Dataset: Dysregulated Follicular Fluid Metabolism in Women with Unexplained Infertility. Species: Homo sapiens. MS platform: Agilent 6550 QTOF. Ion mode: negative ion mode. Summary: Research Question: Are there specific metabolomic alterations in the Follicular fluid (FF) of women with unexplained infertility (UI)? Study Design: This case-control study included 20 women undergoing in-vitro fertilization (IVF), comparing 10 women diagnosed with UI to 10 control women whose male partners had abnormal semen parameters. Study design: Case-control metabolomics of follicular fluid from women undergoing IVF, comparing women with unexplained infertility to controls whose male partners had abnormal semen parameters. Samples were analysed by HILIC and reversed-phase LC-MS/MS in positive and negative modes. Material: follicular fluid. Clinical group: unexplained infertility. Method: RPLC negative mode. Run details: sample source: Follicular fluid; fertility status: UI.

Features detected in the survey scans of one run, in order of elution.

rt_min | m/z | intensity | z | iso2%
6.33 | 821.494 | 5.4e3 | 1 | -
6.33 | 370.989 | 2.3e3 | - | -
6.33 | 174.951 | 2.2e3 | - | -
6.33 | 497.326 | 2.1e3 | - | -
6.33 | 280.988 | 1.9e3 | - | -
6.33 | 461.002 | 1.7e3 | - | -
6.33 | 236.987 | 1.5e3 | - | -
6.33 | 134.863 | 1.4e3 | - | -
6.33 | 484.238 | 1.1e3 | - | -
6.33 | 583.250 | 1.1e3 | - | -
6.40 | 497.261 | 6.0e3 | 1 | -
6.40 | 423.229 | 5.9e3 | - | -
6.40 | 365.182 | 5.2e3 | 1 | -
6.40 | 493.010 | 1.9e3 | - | -
6.40 | 488.186 | 1.7e3 | - | -
6.40 | 486.070 | 1.6e3 | - | -
6.40 | 294.984 | 1.4e3 | - | -
6.40 | 135.041 | 1.3e3 | - | -
6.40 | 523.010 | 1.3e3 | - | -
6.40 | 256.984 | 1.3e3 | - | -
6.40 | 222.992 | 1.1e3 | - | -
6.44 | 562.286 | 5.8e3 | 1 | -
6.44 | 372.990 | 3.0e3 | - | -
6.44 | 390.992 | 2.7e3 | - | -
6.44 | 434.229 | 2.7e3 | 1 | -
6.44 | 239.159 | 2.7e3 | - | -
6.44 | 152.992 | 1.4e3 | - | -
6.44 | 515.277 | 1.4e3 | - | -
6.46 | 395.194 | 2.8e3 | - | -
6.46 | 407.136 | 2.4e3 | - | -
6.46 | 290.982 | 2.2e3 | - | -
6.46 | 282.980 | 2.1e3 | - | -
6.46 | 618.273 | 1.8e3 | 1 | -
6.46 | 833.401 | 1.7e3 | 1 | -
6.46 | 320.988 | 1.6e3 | - | -
6.46 | 488.083 | 1.6e3 | - | -
6.46 | 520.251 | 1.1e3 | - | -
6.46 | 440.132 | 1.0e3 | - | -
6.46 | 875.212 | 8.0e2 | - | -
6.50 | 620.289 | 5.3e3 | 1 | -
6.50 | 481.155 | 4.1e3 | - | -
6.50 | 623.129 | 3.6e3 | 1 | -
6.50 | 499.261 | 2.7e3 | - | -
6.50 | 352.987 | 2.1e3 | - | -
6.50 | 811.242 | 1.2e3 | - | -
6.50 | 200.992 | 1.1e3 | - | -
6.50 | 196.981 | 1.0e3 | - | -
6.50 | 285.033 | 1.0e3 | - | -
6.50 | 877.225 | 8.0e2 | - | -
6.50 | 174.995 | 7.9e2 | - | -
6.59 | 523.201 | 3.0e3 | 1 | -
6.59 | 481.039 | 2.8e3 | - | -
6.59 | 272.991 | 2.0e3 | - | -
6.59 | 456.996 | 1.7e3 | - | -
6.59 | 501.218 | 1.6e3 | - | -
6.59 | 753.333 | 1.6e3 | - | -
6.59 | 361.228 | 1.5e3 | - | -
6.59 | 835.412 | 1.4e3 | - | -
6.59 | 491.093 | 1.2e3 | - | -
6.59 | 299.822 | 1.1e3 | - | -
6.59 | 553.256 | 9.2e2 | - | -
6.59 | 495.112 | 8.9e2 | - | -
6.64 | 265.844 | 2.5e3 | - | -
6.64 | 755.345 | 2.4e3 | 1 | -
6.64 | 385.230 | 2.1e3 | - | -
6.64 | 547.025 | 1.9e3 | - | -
6.64 | 308.989 | 1.8e3 | - | -
6.64 | 819.268 | 1.5e3 | - | -
6.64 | 449.308 | 1.2e3 | - | -
6.68 | 463.080 | 4.7e3 | - | -
6.68 | 515.234 | 3.4e3 | 1 | 44
6.68 | 373.208 | 2.2e3 | - | -
6.68 | 230.981 | 2.0e3 | - | -
6.68 | 347.205 | 1.4e3 | - | -
6.68 | 443.093 | 1.3e3 | - | -
6.68 | 781.350 | 1.3e3 | - | -
6.76 | 459.194 | 2.9e3 | 1 | -
6.76 | 233.149 | 1.7e3 | - | -
6.76 | 525.261 | 1.6e3 | - | -
6.76 | 600.995 | 1.4e3 | - | -
6.76 | 513.258 | 1.3e3 | - | -
6.76 | 432.003 | 8.8e2 | - | -
6.82 | 179.837 | 2.5e3 | - | -
6.82 | 447.157 | 2.2e3 | - | -
6.82 | 529.264 | 2.2e3 | - | -
6.82 | 761.381 | 1.9e3 | 1 | -
6.82 | 783.360 | 1.8e3 | 1 | -
6.82 | 270.980 | 1.6e3 | - | -
6.82 | 141.886 | 1.1e3 | - | -
6.82 | 271.830 | 1.1e3 | - | -
6.86 | 406.991 | 2.3e3 | - | -
6.86 | 465.085 | 1.7e3 | - | -
6.86 | 498.267 | 1.6e3 | - | -
6.86 | 256.998 | 1.4e3 | - | -
6.86 | 759.367 | 1.3e3 | - | -
6.86 | 162.015 | 1.2e3 | - | -
6.86 | 445.179 | 1.1e3 | - | -
6.86 | 499.122 | 1.0e3 | - | -
6.86 | 412.190 | 9.4e2 | - | -
6.93 | 312.992 | 1.8e3 | - | -
